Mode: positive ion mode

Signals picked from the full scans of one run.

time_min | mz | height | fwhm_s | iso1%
2.58 | 329.151 | 7.9e3 | 2 | -
2.58 | 728.363 | 5.6e3 | 2 | 117
2.58 | 743.435 | 4.2e3 | 3 | -
2.58 | 408.237 | 3.7e3 | 3 | 70
2.59 | 559.352 | 9.3e3 | 2 | -
2.59 | 638.338 | 8.6e3 | 2 | -
2.59 | 527.249 | 6.7e3 | 3 | 54
2.59 | 351.832 | 4.6e3 | 1 | -
2.59 | 262.116 | 4.4e3 | 2 | -
2.59 | 503.290 | 3.8e3 | 3 | -
2.59 | 343.863 | 7.9e3 | 2 | 97
2.59 | 472.287 | 6.2e3 | 4 | 48
2.59 | 401.287 | 5.9e3 | 3 | -
2.59 | 467.252 | 4.2e3 | 2 | -
2.59 | 436.752 | 4.0e3 | 3 | 84
2.60 | 295.166 | 2.0e4 | 2 | 17
2.60 | 515.284 | 1.3e4 | 2 | 76
2.60 | 708.997 | 1.3e4 | 3 | 102
2.60 | 545.289 | 1.0e4 | 3 | -
2.60 | 747.371 | 8.5e3 | 2 | 74
2.60 | 529.274 | 8.2e3 | 3 | -
2.60 | 561.287 | 7.5e3 | 3 | 46
2.60 | 352.203 | 5.1e3 | 4 | -
2.60 | 606.296 | 4.0e3 | 2 | 69
2.60 | 753.001 | 3.8e3 | 2 | -
2.60 | 627.830 | 1.7e4 | 3 | 66
2.60 | 627.997 | 1.6e4 | 3 | -
2.60 | 528.779 | 1.4e4 | 3 | 69
2.60 | 679.214 | 1.3e4 | 3 | -
2.60 | 538.284 | 1.0e4 | 2 | -
2.60 | 753.194 | 9.9e3 | 2 | -
2.60 | 561.032 | 9.7e3 | 2 | 35
2.60 | 753.394 | 9.4e3 | 2 | -
2.60 | 660.628 | 8.8e3 | 3 | -
2.60 | 578.302 | 8.7e3 | 2 | -
2.60 | 538.569 | 8.5e3 | 2 | -
2.60 | 628.332 | 8.3e3 | 3 | -
2.60 | 753.593 | 8.1e3 | 3 | -
2.60 | 423.425 | 7.8e3 | 3 | -
2.60 | 394.851 | 6.9e3 | 3 | 60
2.60 | 572.297 | 6.9e3 | 3 | 92
2.60 | 560.778 | 6.6e3 | 2 | 94
2.60 | 441.551 | 6.5e3 | 3 | 77
2.60 | 586.277 | 6.0e3 | 1 | 73
2.60 | 538.140 | 5.6e3 | 3 | -
2.60 | 594.186 | 5.2e3 | 3 | -
2.60 | 791.746 | 5.1e3 | 2 | 221
2.60 | 661.826 | 4.8e3 | 2 | 83
2.60 | 753.795 | 4.4e3 | 2 | -
2.60 | 859.934 | 4.3e3 | 2 | 85
2.60 | 440.229 | 4.1e3 | 2 | -
2.60 | 618.944 | 3.9e3 | 2 | 67
2.61 | 660.774 | 1.5e4 | 2 | -
2.61 | 529.026 | 1.5e4 | 2 | 33
2.61 | 679.068 | 1.4e4 | 2 | -
2.61 | 621.074 | 1.2e4 | 2 | -
2.61 | 993.105 | 1.2e4 | 2 | -
2.61 | 423.226 | 1.2e4 | 3 | -
2.61 | 538.428 | 1.2e4 | 2 | -
2.61 | 660.916 | 1.1e4 | 2 | -
2.61 | 834.247 | 1.1e4 | 2 | 139
2.61 | 679.354 | 1.1e4 | 2 | -
2.61 | 770.570 | 9.1e3 | 3 | 103
2.61 | 715.355 | 8.6e3 | 3 | -
2.61 | 791.912 | 8.3e3 | 3 | 143
2.61 | 627.660 | 7.4e3 | 3 | -
2.61 | 715.211 | 7.3e3 | 3 | -
2.61 | 594.312 | 6.9e3 | 3 | -
2.61 | 594.432 | 6.8e3 | 2 | -
2.61 | 452.732 | 6.7e3 | 3 | 62
2.61 | 578.430 | 6.7e3 | 3 | -
2.61 | 619.315 | 6.6e3 | 3 | -
2.61 | 661.343 | 6.3e3 | 3 | -
2.61 | 715.647 | 6.0e3 | 3 | -
2.61 | 950.488 | 5.8e3 | 2 | -
2.61 | 333.181 | 5.7e3 | 2 | -
2.61 | 576.823 | 5.7e3 | 3 | -
2.61 | 671.067 | 5.6e3 | 2 | -
2.61 | 665.348 | 5.2e3 | 2 | -
2.61 | 924.683 | 5.2e3 | 3 | -
2.61 | 834.081 | 5.1e3 | 2 | 83
2.61 | 694.786 | 5.1e3 | 2 | -
2.61 | 661.204 | 5.0e3 | 2 | -
2.61 | 671.214 | 4.9e3 | 2 | -
2.61 | 423.629 | 4.8e3 | 3 | -
2.61 | 578.557 | 4.7e3 | 2 | -
2.61 | 997.895 | 4.6e3 | 2 | -
2.61 | 502.293 | 4.5e3 | 10 | -
2.61 | 594.564 | 4.5e3 | 2 | -
2.61 | 924.877 | 4.3e3 | 2 | -
2.61 | 715.792 | 4.2e3 | 2 | -
2.61 | 660.488 | 4.1e3 | 2 | -
2.61 | 950.086 | 4.0e3 | 2 | -
2.61 | 950.692 | 3.9e3 | 2 | -
2.61 | 924.477 | 3.8e3 | 2 | -
2.61 | 925.075 | 3.7e3 | 2 | -
2.61 | 469.924 | 3.7e3 | 5 | -
2.61 | 994.104 | 1.6e4 | 3 | -
2.61 | 834.413 | 1.5e4 | 3 | 75
2.61 | 678.929 | 1.3e4 | 2 | -
2.61 | 621.820 | 1.2e4 | 3 | -
2.61 | 458.308 | 8.6e3 | 2 | -
2.61 | 695.070 | 6.9e3 | 2 | -
2.61 | 694.929 | 6.0e3 | 2 | -
2.61 | 380.191 | 5.7e3 | 2 | -
2.61 | 950.282 | 5.2e3 | 3 | -
2.61 | 448.523 | 5.2e3 | 3 | -
2.61 | 598.784 | 5.0e3 | 2 | 72
2.61 | 770.405 | 4.9e3 | 2 | 210
2.61 | 670.780 | 4.9e3 | 2 | -
2.61 | 359.226 | 4.8e3 | 3 | -
2.61 | 619.072 | 4.5e3 | 2 | -
2.61 | 671.781 | 4.2e3 | 2 | 76
2.61 | 678.785 | 4.2e3 | 2 | -
2.61 | 782.411 | 4.2e3 | 2 | 93
2.61 | 488.755 | 3.9e3 | 1 | -
2.61 | 648.279 | 3.9e3 | 2 | -
2.61 | 402.471 | 3.7e3 | 2 | -
2.62 | 516.289 | 1.8e4 | 3 | 52
2.62 | 399.521 | 1.4e4 | 2 | 66
2.62 | 382.883 | 8.5e3 | 2 | 79
2.62 | 661.059 | 8.0e3 | 2 | -
2.62 | 341.199 | 8.0e3 | 2 | -
2.62 | 328.222 | 7.6e3 | 3 | -
2.62 | 621.949 | 5.1e3 | 2 | -
2.62 | 508.268 | 4.9e3 | 2 | -
2.62 | 535.256 | 4.4e3 | 4 | -
2.62 | 395.526 | 4.1e3 | 2 | -
2.62 | 671.344 | 3.6e3 | 3 | -
2.62 | 745.415 | 9.1e3 | 2 | -
2.62 | 494.953 | 6.6e3 | 2 | 102
2.62 | 384.706 | 5.3e3 | 3 | -
2.62 | 489.287 | 4.8e3 | 4 | 53
2.62 | 327.195 | 4.7e3 | 1 | -
2.62 | 498.938 | 4.7e3 | 2 | -
2.62 | 512.604 | 4.4e3 | 2 | 86
2.62 | 390.228 | 3.7e3 | 4 | -
2.63 | 365.841 | 1.0e4 | 2 | 57
2.63 | 508.771 | 8.3e3 | 3 | 64
2.63 | 548.260 | 5.7e3 | 3 | 58
2.63 | 546.934 | 4.7e3 | 2 | 84
2.63 | 436.252 | 4.3e3 | 3 | -
2.63 | 472.278 | 4.3e3 | 6 | -
2.63 | 384.959 | 4.2e3 | 2 | -
2.63 | 570.555 | 3.8e3 | 2 | 93
2.63 | 456.849 | 7.7e3 | 2 | -
2.63 | 457.044 | 5.4e3 | 2 | -
2.63 | 661.772 | 4.9e3 | 2 | 77
2.63 | 953.471 | 4.7e3 | 2 | -
2.63 | 512.258 | 4.0e3 | 1 | -
2.64 | 474.254 | 1.8e4 | 2 | 26
2.64 | 496.757 | 1.4e4 | 2 | -
2.64 | 451.261 | 8.1e3 | 3 | -
2.64 | 448.234 | 8.1e3 | 2 | 52
2.64 | 373.279 | 7.2e3 | 2 | -
2.64 | 418.719 | 7.1e3 | 2 | -
2.64 | 456.649 | 6.4e3 | 2 | -
2.64 | 677.351 | 6.1e3 | 3 | -
2.64 | 320.125 | 5.8e3 | 2 | -
2.64 | 413.223 | 5.6e3 | 3 | 62
2.64 | 260.195 | 5.5e3 | 3 | -
2.64 | 592.807 | 5.4e3 | 2 | -
2.64 | 351.704 | 5.1e3 | 4 | -
2.64 | 570.805 | 5.0e3 | 3 | -
2.64 | 592.938 | 4.8e3 | 3 | -
2.64 | 790.415 | 4.8e3 | 2 | -
2.64 | 382.724 | 4.7e3 | 3 | -
2.64 | 465.552 | 4.7e3 | 2 | 86
2.64 | 587.324 | 4.1e3 | 3 | -
2.64 | 467.206 | 3.8e3 | 3 | -
2.64 | 265.153 | 8.9e3 | 2 | -
2.64 | 677.500 | 6.8e3 | 2 | -
2.64 | 677.639 | 6.7e3 | 2 | -
2.64 | 790.245 | 5.6e3 | 2 | -
2.64 | 457.263 | 4.7e3 | 3 | -
2.64 | 467.772 | 3.8e3 | 2 | 65
2.65 | 308.172 | 1.4e4 | 2 | 51
2.65 | 421.671 | 7.7e3 | 3 | 48
2.65 | 585.548 | 7.5e3 | 2 | 96
2.65 | 804.386 | 7.5e3 | 2 | 40
2.65 | 583.369 | 7.0e3 | 2 | 58
2.65 | 521.513 | 7.0e3 | 2 | -
2.65 | 480.724 | 6.2e3 | 2 | -
2.65 | 521.266 | 5.5e3 | 2 | -
2.65 | 593.059 | 4.7e3 | 2 | -
2.65 | 490.287 | 3.7e3 | 4 | -
2.65 | 332.216 | 1.1e4 | 3 | -
2.65 | 495.248 | 8.1e3 | 2 | -
2.65 | 780.728 | 4.4e3 | 2 | -
2.65 | 345.209 | 4.3e3 | 5 | -
2.65 | 320.820 | 3.9e3 | 2 | -
2.66 | 371.225 | 1.1e4 | 3 | -
2.66 | 201.123 | 8.5e3 | 3 | -
2.66 | 389.246 | 8.4e3 | 3 | 46
2.66 | 505.615 | 7.4e3 | 3 | 80
2.66 | 437.712 | 6.6e3 | 3 | 45
2.66 | 362.188 | 6.5e3 | 2 | -
2.66 | 494.776 | 5.0e3 | 3 | -
2.66 | 354.202 | 4.6e3 | 2 | -
2.66 | 535.522 | 4.3e3 | 2 | -
